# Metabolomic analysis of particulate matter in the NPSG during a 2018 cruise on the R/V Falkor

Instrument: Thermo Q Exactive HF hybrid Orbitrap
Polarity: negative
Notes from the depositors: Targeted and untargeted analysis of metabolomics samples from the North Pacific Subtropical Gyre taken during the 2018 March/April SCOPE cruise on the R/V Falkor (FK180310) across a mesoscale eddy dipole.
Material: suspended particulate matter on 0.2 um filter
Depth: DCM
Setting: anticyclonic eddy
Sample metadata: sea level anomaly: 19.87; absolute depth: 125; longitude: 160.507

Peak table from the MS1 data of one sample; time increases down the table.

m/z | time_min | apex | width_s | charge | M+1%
568.812 | 21.15 | 5.5e5 | 12 | - | -
376.371 | 21.15 | 4.6e5 | 33 | - | -
312.903 | 21.15 | 4.2e5 | 8 | - | -
485.854 | 21.15 | 3.6e5 | 29 | - | -
747.247 | 21.15 | 3.4e5 | 13 | - | -
653.793 | 21.15 | 2.8e5 | 8 | - | -
606.786 | 21.15 | 1.8e5 | 11 | - | -
508.850 | 21.16 | 5.1e5 | 27 | - | -
410.368 | 21.18 | 3.6e5 | 6 | - | -
99.019 | 21.18 | 3.0e5 | 17 | - | -
312.876 | 21.18 | 2.7e5 | 43 | - | -
93.033 | 21.18 | 2.4e5 | 11 | - | -
61.998 | 21.18 | 2.2e5 | 8 | - | -
527.831 | 21.19 | 5.2e5 | 25 | - | -
634.297 | 21.19 | 2.5e5 | 13 | - | -
390.372 | 21.19 | 2.2e5 | 7 | - | -
315.902 | 21.22 | 3.7e5 | 22 | - | -
431.868 | 21.24 | 4.4e5 | 52 | - | -
822.754 | 21.24 | 3.6e5 | 18 | - | -
810.731 | 21.24 | 3.1e5 | 5 | - | -
761.753 | 21.24 | 3.0e5 | 11 | - | -
704.766 | 21.24 | 2.7e5 | 12 | - | -
76.969 | 21.24 | 1.6e5 | 6 | - | -
61.027 | 21.25 | 3.0e5 | 23 | - | -
757.749 | 21.25 | 2.8e5 | 20 | - | -
112.984 | 21.25 | 1.5e5 | 21 | - | -
800.772 | 21.27 | 4.3e5 | 11 | - | -
588.301 | 21.27 | 1.8e5 | 5 | - | -
124.000 | 21.28 | 6.2e5 | 32 | - | -
724.774 | 21.28 | 5.5e5 | 11 | - | -
246.942 | 21.28 | 4.4e5 | 15 | - | -
227.312 | 21.28 | 3.8e5 | 23 | - | -
885.695 | 21.28 | 3.7e5 | 17 | - | -
692.782 | 21.28 | 3.5e5 | 41 | - | -
76.987 | 21.28 | 2.2e5 | 12 | - | -
315.402 | 21.30 | 5.7e5 | 26 | - | -
825.061 | 21.30 | 4.9e5 | 18 | - | -
556.806 | 21.30 | 4.9e5 | 14 | - | -
402.372 | 21.30 | 4.5e5 | 19 | - | -
124.971 | 21.30 | 4.3e5 | 35 | - | -
454.853 | 21.30 | 3.8e5 | 35 | - | -
830.050 | 21.30 | 3.6e5 | 26 | - | -
860.715 | 21.30 | 3.6e5 | 7 | - | -
410.867 | 21.30 | 3.4e5 | 4 | - | -
720.267 | 21.30 | 3.2e5 | 15 | - | -
694.806 | 21.30 | 3.0e5 | 10 | - | -
354.892 | 21.30 | 2.6e5 | 9 | - | -
838.391 | 21.30 | 2.5e5 | 5 | - | -
496.836 | 21.30 | 1.9e5 | 11 | - | -
760.093 | 21.30 | 1.8e5 | 7 | - | -
750.760 | 21.30 | 1.8e5 | 9 | - | -
162.425 | 21.30 | 1.4e5 | 6 | - | -
60.869 | 21.31 | 6.0e5 | 5 | - | -
190.943 | 21.31 | 5.9e5 | 80 | - | -
175.062 | 21.31 | 5.5e5 | 13 | - | -
803.071 | 21.31 | 4.7e5 | 10 | 3 | 96
160.051 | 21.31 | 3.9e5 | 9 | - | -
137.035 | 21.31 | 3.1e5 | 11 | - | -
243.919 | 21.31 | 2.9e5 | 36 | - | -
146.035 | 21.31 | 2.7e5 | 12 | - | -
173.046 | 21.31 | 2.7e5 | 21 | - | -
60.947 | 21.31 | 2.5e5 | 11 | - | -
134.972 | 21.31 | 2.2e5 | 19 | - | -
114.018 | 21.31 | 2.0e5 | 8 | - | -
121.040 | 21.33 | 4.5e5 | 7 | - | -
697.441 | 21.33 | 4.0e5 | 13 | - | -
621.286 | 21.33 | 3.9e5 | 8 | 2 | 115
833.744 | 21.33 | 3.7e5 | 19 | - | -
186.078 | 21.33 | 3.5e5 | 13 | - | -
349.883 | 21.33 | 3.3e5 | 17 | - | -
60.957 | 21.33 | 2.9e5 | 21 | - | -
283.912 | 21.33 | 2.8e5 | 9 | - | -
342.883 | 21.33 | 2.6e5 | 36 | - | -
111.019 | 21.33 | 2.5e5 | 6 | - | -
161.046 | 21.33 | 2.3e5 | 14 | - | -
164.046 | 21.33 | 2.1e5 | 6 | - | -
257.930 | 21.33 | 2.1e5 | 5 | - | -
402.942 | 21.33 | 1.8e5 | 17 | - | -
91.021 | 21.33 | 1.6e5 | 7 | - | -
845.725 | 21.34 | 6.0e5 | 18 | - | -
769.771 | 21.34 | 5.8e5 | 22 | - | -
759.408 | 21.34 | 5.3e5 | 27 | - | -
676.112 | 21.34 | 4.7e5 | 19 | - | -
715.756 | 21.34 | 4.3e5 | 37 | - | -
704.767 | 21.34 | 3.8e5 | 11 | - | -
727.751 | 21.34 | 3.7e5 | 6 | - | -
614.302 | 21.34 | 3.5e5 | 14 | - | -
653.794 | 21.34 | 3.0e5 | 7 | - | -
873.714 | 21.34 | 2.7e5 | 13 | - | -
687.280 | 21.34 | 2.6e5 | 14 | - | -
641.282 | 21.34 | 2.6e5 | 29 | - | -
61.036 | 21.34 | 2.5e5 | 23 | - | -
704.106 | 21.35 | 5.6e5 | 12 | - | -
782.078 | 21.35 | 4.2e5 | 12 | - | -
720.768 | 21.35 | 3.6e5 | 38 | - | -
335.398 | 21.35 | 3.5e5 | 18 | - | -
814.234 | 21.35 | 2.6e5 | 8 | - | -
865.373 | 21.35 | 2.1e5 | 5 | - | -
794.729 | 21.37 | 6.0e5 | 18 | - | -
878.709 | 21.37 | 5.7e5 | 10 | - | -
138.066 | 21.37 | 3.8e5 | 20 | - | -
694.265 | 21.37 | 3.6e5 | 16 | - | -
895.368 | 21.37 | 3.3e5 | 15 | - | -
273.925 | 21.37 | 2.5e5 | 8 | - | -
789.780 | 21.37 | 2.4e5 | 8 | - | -
576.803 | 21.37 | 2.4e5 | 6 | - | -
795.402 | 21.37 | 2.3e5 | 6 | - | -
124.982 | 21.38 | 4.3e5 | 35 | - | -
708.271 | 21.38 | 3.6e5 | 27 | - | -
102.989 | 21.40 | 3.8e5 | 33 | - | -
702.096 | 21.40 | 3.4e5 | 8 | - | -
843.382 | 21.40 | 3.2e5 | 14 | - | -
61.017 | 21.40 | 2.8e5 | 12 | - | -
652.817 | 21.40 | 2.8e5 | 13 | - | -
545.819 | 21.40 | 2.1e5 | 6 | - | -
250.921 | 21.41 | 4.2e5 | 7 | - | -
146.979 | 21.41 | 4.1e5 | 19 | - | -
697.280 | 21.41 | 2.3e5 | 8 | - | -
293.920 | 21.41 | 2.2e5 | 22 | - | -
273.954 | 21.41 | 2.0e5 | 6 | - | -
76.969 | 21.41 | 1.7e5 | 7 | - | -
593.809 | 21.43 | 5.7e5 | 6 | - | -
61.017 | 21.43 | 4.5e5 | 13 | - | -
204.970 | 21.43 | 3.4e5 | 11 | - | -
179.986 | 21.43 | 2.7e5 | 7 | - | -
310.935 | 21.43 | 2.6e5 | 19 | - | -
717.445 | 21.43 | 2.5e5 | 17 | - | -
80.964 | 21.43 | 1.7e5 | 4 | - | -
602.307 | 21.44 | 4.5e5 | 19 | 2 | 57
768.083 | 21.44 | 4.3e5 | 15 | - | -
705.799 | 21.44 | 4.1e5 | 20 | - | -
833.744 | 21.44 | 4.1e5 | 4 | - | -
227.315 | 21.44 | 3.5e5 | 12 | - | -
694.808 | 21.44 | 2.7e5 | 4 | - | -
199.170 | 21.44 | 1.8e5 | 6 | - | -
172.062 | 21.44 | 1.6e5 | 9 | - | -
655.790 | 21.46 | 5.8e5 | 8 | - | -
732.762 | 21.46 | 4.8e5 | 15 | - | -
754.752 | 21.46 | 4.5e5 | 17 | - | -
644.299 | 21.46 | 4.0e5 | 10 | - | -
626.128 | 21.46 | 3.7e5 | 6 | - | -
817.398 | 21.46 | 3.3e5 | 17 | - | -
81.990 | 21.46 | 3.0e5 | 12 | - | -
60.869 | 21.47 | 6.2e5 | 11 | - | -
270.942 | 21.47 | 3.4e5 | 17 | - | -
202.073 | 21.47 | 2.8e5 | 5 | - | -
185.971 | 21.47 | 2.8e5 | 50 | - | -
82.974 | 21.47 | 2.5e5 | 10 | - | -
187.062 | 21.47 | 2.1e5 | 5 | - | -
177.077 | 21.47 | 2.1e5 | 5 | - | -
398.810 | 21.47 | 1.7e5 | 7 | - | -
270.929 | 21.49 | 6.2e5 | 53 | - | -
277.925 | 21.49 | 6.1e5 | 29 | - | -
855.725 | 21.49 | 5.6e5 | 11 | - | -
727.781 | 21.49 | 5.2e5 | 19 | - | -
111.055 | 21.49 | 4.8e5 | 5 | - | -
667.285 | 21.49 | 4.3e5 | 26 | - | -
177.946 | 21.49 | 4.0e5 | 20 | - | -
399.884 | 21.49 | 3.8e5 | 14 | - | -
610.824 | 21.49 | 3.6e5 | 5 | - | -
860.381 | 21.49 | 3.2e5 | 6 | - | -
838.392 | 21.49 | 3.1e5 | 5 | - | -
219.175 | 21.49 | 2.8e5 | 14 | - | -
166.061 | 21.49 | 2.5e5 | 6 | - | -
270.921 | 21.49 | 2.3e5 | 10 | - | -
133.040 | 21.49 | 2.1e5 | 13 | - | -
716.789 | 21.50 | 5.3e5 | 6 | - | -
752.761 | 21.50 | 4.8e5 | 18 | - | -
124.051 | 21.50 | 4.5e5 | 6 | - | -
737.419 | 21.50 | 4.4e5 | 4 | - | -
343.897 | 21.50 | 4.2e5 | 41 | - | -
697.107 | 21.50 | 3.9e5 | 24 | - | -
739.428 | 21.50 | 3.4e5 | 20 | - | -
243.919 | 21.50 | 2.9e5 | 5 | - | -
375.376 | 21.50 | 2.7e5 | 19 | - | -
523.859 | 21.50 | 2.6e5 | 11 | - | -
190.073 | 21.50 | 2.4e5 | 5 | - | -
111.974 | 21.50 | 2.3e5 | 3 | - | -
161.046 | 21.50 | 2.2e5 | 5 | - | -
71.982 | 21.52 | 5.6e5 | 5 | - | -
155.964 | 21.52 | 2.2e5 | 5 | - | -
179.057 | 21.52 | 1.6e5 | 3 | - | -
112.003 | 21.58 | 3.1e5 | 5 | - | -
